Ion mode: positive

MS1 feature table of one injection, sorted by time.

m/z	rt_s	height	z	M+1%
418.701	873	7.4e1	-	-
770.482	873	3.6e1	-	-
879.577	873	3.5e1	-	-
989.539	873	9.2e1	-	-
638.272	873	7.3e1	-	-
736.484	873	5.7e1	-	-
840.542	873	5.5e1	1	74
602.430	873	5.0e1	-	-
713.455	873	3.9e1	-	-
828.518	873	3.6e1	-	-
833.447	874	1.1e2	1	49
780.543	874	1.1e2	-	-
785.479	874	8.2e1	-	-
461.322	874	6.6e1	1	49
732.566	874	4.5e1	-	-
784.481	874	1.2e2	1	56
777.474	874	9.2e1	-	-
634.421	874	7.2e1	-	-
461.327	874	6.8e1	-	-
512.238	874	6.0e1	-	-
381.240	874	5.0e1	-	-
619.413	874	4.7e1	-	-
531.350	874	4.4e1	-	-
571.375	874	4.0e1	-	-
625.446	875	1.2e2	1	51
583.417	875	9.5e1	-	-
809.485	875	5.7e1	-	-
620.265	875	4.6e1	-	-
879.414	875	3.7e1	-	-
469.286	875	7.4e1	-	-
662.416	875	4.0e1	-	-
829.508	876	9.5e1	1	48
663.409	876	6.0e1	-	-
661.396	876	6.0e1	-	-
635.406	876	4.7e1	-	-
787.489	876	6.4e1	1	64
741.458	876	4.5e1	-	-
383.255	876	4.3e1	-	-
725.460	876	3.5e1	-	-
631.406	877	6.8e1	-	-
584.423	877	6.0e1	-	-
639.422	877	5.4e1	-	-
381.246	877	4.4e1	-	-
780.539	877	1.0e2	1	38
644.455	877	5.3e1	-	-
825.539	877	5.3e1	-	-
505.356	877	4.4e1	-	-
657.447	877	4.1e1	-	-
736.495	878	6.5e1	-	-
762.479	878	5.2e1	-	-
633.411	878	1.1e2	-	-
501.355	878	8.9e1	-	-
513.232	878	3.5e1	-	-
515.349	878	3.4e1	-	-
487.342	879	8.9e1	-	-
543.392	879	6.3e1	-	-
656.421	879	5.1e1	-	-
845.475	879	4.8e1	-	-
512.230	879	4.5e1	2	62
335.258	879	4.4e1	-	-
223.187	879	4.4e1	-	-
689.416	879	3.9e1	-	-
626.279	879	3.5e1	-	-
512.743	879	3.5e1	-	-
840.539	880	5.2e1	-	-
732.551	880	3.9e1	-	-
791.408	880	3.9e1	-	-
502.357	880	3.7e1	-	-
985.607	880	3.7e1	-	-
674.466	880	3.7e1	-	-
819.469	880	9.7e1	-	-
497.312	880	9.5e1	1	35
627.278	880	6.5e1	-	-
677.386	880	5.5e1	-	-
746.457	880	4.6e1	-	-
825.557	880	4.4e1	-	-
923.310	880	4.3e1	-	-
727.458	880	3.8e1	1	63
766.517	881	8.8e1	-	-
797.510	881	8.0e1	1	52
875.517	881	7.1e1	1	55
984.583	881	7.0e1	-	-
622.279	881	5.9e1	1	48
717.405	881	5.8e1	-	-
389.685	881	5.8e1	-	-
810.531	881	4.4e1	-	-
707.465	881	4.4e1	-	-
746.444	881	4.4e1	-	-
263.958	881	1.2e2	-	-
990.546	881	7.0e1	-	-
984.599	881	6.1e1	-	-
390.182	881	5.1e1	-	-
505.346	881	4.2e1	-	-
310.238	882	1.5e2	-	-
264.541	882	1.5e2	-	-
766.507	882	1.0e2	-	-
264.865	882	9.3e1	-	-
618.430	882	7.7e1	-	-
390.177	882	5.0e1	-	-
755.453	882	4.6e1	-	-
326.233	882	4.1e1	-	-
236.163	882	3.7e1	-	-
389.183	882	1.0e2	-	-
703.444	882	8.9e1	1	54
673.452	882	8.6e1	-	-
803.483	882	8.5e1	-	-
877.532	882	5.6e1	-	-
264.625	882	4.1e1	-	-
435.282	882	4.1e1	-	-
260.233	882	3.9e1	-	-
721.452	883	1.2e2	1	59
752.489	883	1.2e2	-	-
821.508	883	5.3e1	-	-
740.475	883	5.0e1	-	-
654.431	883	4.9e1	-	-
749.400	883	3.8e1	-	-
626.264	883	3.8e1	-	-
745.444	883	1.2e2	-	-
777.447	883	1.2e2	-	-
797.523	883	7.3e1	-	-
517.358	883	5.4e1	-	-
733.394	883	4.5e1	-	-
985.593	883	3.7e1	-	-
878.551	883	3.5e1	-	-
808.510	884	8.9e1	-	-
768.480	884	4.8e1	-	-
311.240	884	4.2e1	-	-
263.188	884	1.5e2	-	-
989.546	884	1.3e2	1	53
643.454	884	1.0e2	-	-
243.885	884	7.1e1	-	-
418.199	884	6.8e1	2	51
722.449	884	6.7e1	1	50
328.252	884	6.4e1	-	-
823.541	884	5.1e1	-	-
810.523	884	4.7e1	-	-
789.511	885	5.3e1	-	-
828.553	885	4.9e1	-	-
644.466	885	5.5e1	-	-
829.523	885	5.4e1	-	-
833.432	886	6.6e1	1	62
809.515	886	5.3e1	-	-
746.457	886	5.3e1	-	-
641.295	886	4.9e1	-	-
805.504	886	4.0e1	-	-
819.482	887	9.0e1	-	-
655.293	887	8.7e1	-	-
503.346	887	5.3e1	1	36
733.379	887	4.6e1	-	-
640.289	887	4.2e1	-	-
236.166	887	3.9e1	-	-
687.300	887	8.3e1	1	37
960.587	887	3.9e1	-	-
317.215	887	3.4e1	-	-
633.420	888	1.1e2	-	-
654.290	888	6.3e1	-	-
618.424	888	6.1e1	-	-
685.291	888	5.8e1	-	-
625.435	888	5.4e1	-	-
284.288	888	5.0e1	-	-
632.404	888	4.7e1	-	-
665.401	888	4.5e1	-	-
672.419	888	7.0e1	-	-
712.450	888	6.1e1	-	-
968.605	888	5.5e1	-	-
755.436	888	4.8e1	-	-
686.292	888	4.7e1	-	-
595.472	888	4.5e1	-	-
968.589	889	5.5e1	1	68
657.302	889	5.3e1	-	-
504.236	889	5.1e1	2	63
707.464	889	3.6e1	-	-
773.393	889	7.7e1	-	-
182.965	889	6.9e1	-	-
270.279	890	1.1e2	1	28
634.417	890	4.7e1	-	-
317.211	890	4.0e1	-	-
766.492	890	3.9e1	-	-
773.411	890	7.5e1	-	-
177.054	890	7.2e1	-	-
381.240	890	5.3e1	-	-
685.282	891	6.8e1	-	-
649.412	891	6.2e1	-	-
828.533	891	5.6e1	-	-
975.557	891	5.0e1	-	-
678.376	891	4.2e1	-	-
791.430	891	1.1e2	-	-
789.942	891	7.8e1	-	-
584.430	891	7.7e1	-	-
470.285	891	5.9e1	-	-
814.523	891	5.9e1	-	-
869.399	891	4.0e1	-	-
140.993	891	3.9e1	-	-
505.240	891	3.5e1	-	-
409.698	892	9.1e1	-	-
711.360	892	7.4e1	-	-
243.883	892	7.2e1	-	-
963.338	892	6.3e1	1	63
804.506	892	5.6e1	-	-
753.496	892	5.1e1	1	63
856.404	892	4.8e1	-	-
602.435	892	4.7e1	-	-
634.412	892	4.6e1	-	-
707.449	892	3.9e1	-	-
789.463	892	1.1e2	-	-
410.197	892	9.3e1	2	45
475.301	892	5.5e1	-	-
351.125	892	4.7e1	-	-
555.369	893	1.2e2	-	-
677.361	893	1.0e2	-	-
863.426	893	8.0e1	1	48
699.415	893	5.6e1	1	68
634.426	893	5.3e1	-	-
184.986	893	4.6e1	-	-
767.488	893	9.6e1	-	-
712.440	893	7.2e1	-	-
556.379	893	5.1e1	-	-
719.419	893	5.1e1	-	-
746.453	893	4.1e1	-	-
245.883	893	3.6e1	-	-
349.131	894	9.7e1	-	-
793.528	894	9.2e1	-	-
751.394	894	7.1e1	-	-
807.545	895	1.2e2	-	-
824.545	895	7.9e1	-	-
584.428	895	7.2e1	-	-
788.485	895	4.5e1	-	-
602.446	895	4.2e1	-	-
780.527	895	1.4e2	-	-
752.480	895	1.2e2	-	-
633.409	895	1.1e2	-	-
515.351	895	9.1e1	-	-
177.052	895	6.2e1	-	-
475.308	895	5.4e1	1	35
857.414	895	4.6e1	-	-
609.273	896	1.5e2	-	-
354.331	896	6.2e1	-	-
618.423	896	4.3e1	-	-
748.479	896	1.5e2	1	40
489.356	896	9.8e1	-	-
920.513	896	4.4e1	-	-
281.246	896	4.1e1	-	-
628.468	897	1.3e2	-	-
753.492	897	1.1e2	-	-
641.286	897	4.3e1	-	-
959.496	897	3.7e1	-	-
772.509	897	1.5e2	-	-
505.239	897	1.0e2	-	-
514.243	897	7.2e1	2	64
659.383	897	6.5e1	-	-
335.254	897	6.2e1	-	-
506.229	897	4.3e1	-	-
270.279	897	3.5e1	-	-
677.196	898	1.5e2	1	52
951.572	898	1.1e2	1	59
513.245	898	1.0e2	-	-
531.389	898	6.8e1	-	-
629.484	898	5.8e1	-	-
966.509	898	4.6e1	-	-
989.023	898	3.5e1	-	-
659.239	898	1.3e2	-	-
933.559	898	1.2e2	1	66
1009.539	898	1.1e2	-	-
503.358	898	6.2e1	-	-
919.477	898	4.3e1	-	-
464.209	898	3.4e1	-	-
681.256	899	9.2e1	-	-
506.212	899	6.2e1	-	-
621.654	899	5.8e1	-	-
915.534	899	5.3e1	-	-
716.258	899	4.9e1	-	-
505.741	899	4.8e1	-	-
753.273	899	4.4e1	-	-
686.264	899	1.5e2	-	-
789.505	899	1.5e2	-	-
657.274	899	9.9e1	-	-
660.258	899	9.0e1	-	-
335.259	899	6.8e1	-	-
693.270	899	5.6e1	-	-
884.980	899	5.1e1	-	-
662.298	899	3.8e1	-	-
623.720	900	1.3e2	-	-
1256.526	900	1.0e2	-	-
742.288	900	8.2e1	-	-
700.274	900	8.2e1	-	-
735.259	900	7.0e1	-	-
610.277	900	6.4e1	-	-
628.480	900	1.5e2	-	-
726.283	900	1.4e2	-	-
683.277	900	1.0e2	-	-
624.900	900	8.4e1	-	-
149.022	900	5.8e1	-	-
1290.524	900	5.2e1	1	127
728.292	900	5.2e1	-	-
1309.575	900	4.5e1	-	-
705.279	901	1.3e2	1	40
710.284	901	1.2e2	-	-
1273.531	901	1.0e2	1	80
1861.806	901	9.8e1	1	117
1289.530	901	7.3e1	1	79
735.270	901	5.9e1	-	-
1307.523	901	4.7e1	-	-
559.392	901	4.5e1	-	-
718.265	901	4.3e1	-	-
895.489	901	3.8e1	-	-
848.497	901	3.8e1	-	-
1589.848	901	1.5e2	1	91
721.281	901	1.3e2	1	47
717.277	901	1.0e2	-	-
715.259	901	1.0e2	-	-
1273.543	901	9.4e1	1	89
702.274	901	8.6e1	-	-
283.284	901	7.5e1	-	-
866.562	901	7.0e1	-	-
1279.506	901	5.9e1	1	89
1349.445	901	4.4e1	-	-
699.274	902	1.5e2	-	-
543.377	902	9.2e1	-	-
753.500	902	9.0e1	-	-
763.492	902	8.4e1	-	-
789.941	902	7.5e1	-	-
849.511	902	6.8e1	-	-
844.458	902	6.3e1	-	-
884.497	902	6.0e1	-	-
977.586	902	5.9e1	-	-
693.286	902	5.7e1	-	-
698.273	902	5.7e1	-	-
618.433	902	5.4e1	-	-
605.369	902	5.4e1	-	-
1579.968	902	5.3e1	-	-
843.493	902	5.2e1	-	-
569.423	902	5.0e1	-	-
902.488	902	4.2e1	-	-
675.269	902	4.0e1	-	-
307.226	902	1.4e2	-	-
820.490	902	1.3e2	-	-
1255.522	902	1.0e2	-	-
668.256	902	8.2e1	-	-
1014.640	902	8.1e1	1	75
711.291	902	6.5e1	-	-
821.479	902	6.4e1	-	-
1276.557	902	6.3e1	-	-
684.271	902	6.2e1	-	-
413.217	902	4.8e1	-	-
744.294	902	4.5e1	-	-
739.486	902	4.3e1	-	-
1075.479	902	3.8e1	-	-
519.369	903	1.3e2	1	37
1401.769	903	1.3e2	-	-
905.501	903	1.1e2	1	53
799.954	903	8.5e1	-	-
547.398	903	8.1e1	-	-
542.400	903	8.1e1	-	-
893.488	903	7.6e1	2	79
665.268	903	7.3e1	-	-
884.479	903	6.5e1	-	-
1291.546	903	5.9e1	-	-
111.520	903	5.3e1	-	-
269.174	903	4.7e1	-	-
1308.527	903	4.5e1	-	-
1246.520	903	1.1e2	-	-
717.264	903	9.0e1	-	-
682.266	903	8.2e1	-	-
667.258	903	8.0e1	-	-
692.274	903	7.6e1	-	-
729.176	903	6.4e1	-	-
858.525	903	6.2e1	-	-
888.405	903	4.7e1	-	-
798.948	904	9.9e1	-	-
640.286	904	9.8e1	-	-
742.279	904	7.6e1	-	-
602.425	904	5.1e1	-	-
712.298	904	4.8e1	-	-
716.255	904	4.4e1	-	-
792.508	904	1.5e2	-	-
690.288	904	1.2e2	-	-
709.277	904	8.8e1	-	-
697.280	904	6.3e1	-	-
617.424	905	1.3e2	-	-
598.419	905	1.2e2	-	-
790.950	905	8.2e1	-	-
418.205	905	5.4e1	-	-
894.989	905	4.7e1	-	-
990.546	905	9.3e1	-	-
738.495	905	8.1e1	-	-
489.354	905	7.8e1	-	-
861.499	905	7.8e1	-	-
1383.775	905	6.0e1	-	-
742.450	905	4.6e1	-	-
863.563	906	1.3e2	1	64
716.409	906	8.4e1	-	-
731.397	906	8.3e1	-	-
677.206	906	8.2e1	-	-
555.372	906	7.2e1	-	-
331.285	906	6.3e1	-	-
461.327	906	5.7e1	-	-
614.475	906	5.4e1	-	-
827.551	906	4.5e1	-	-
735.404	906	9.6e1	-	-
565.421	906	8.9e1	1	50
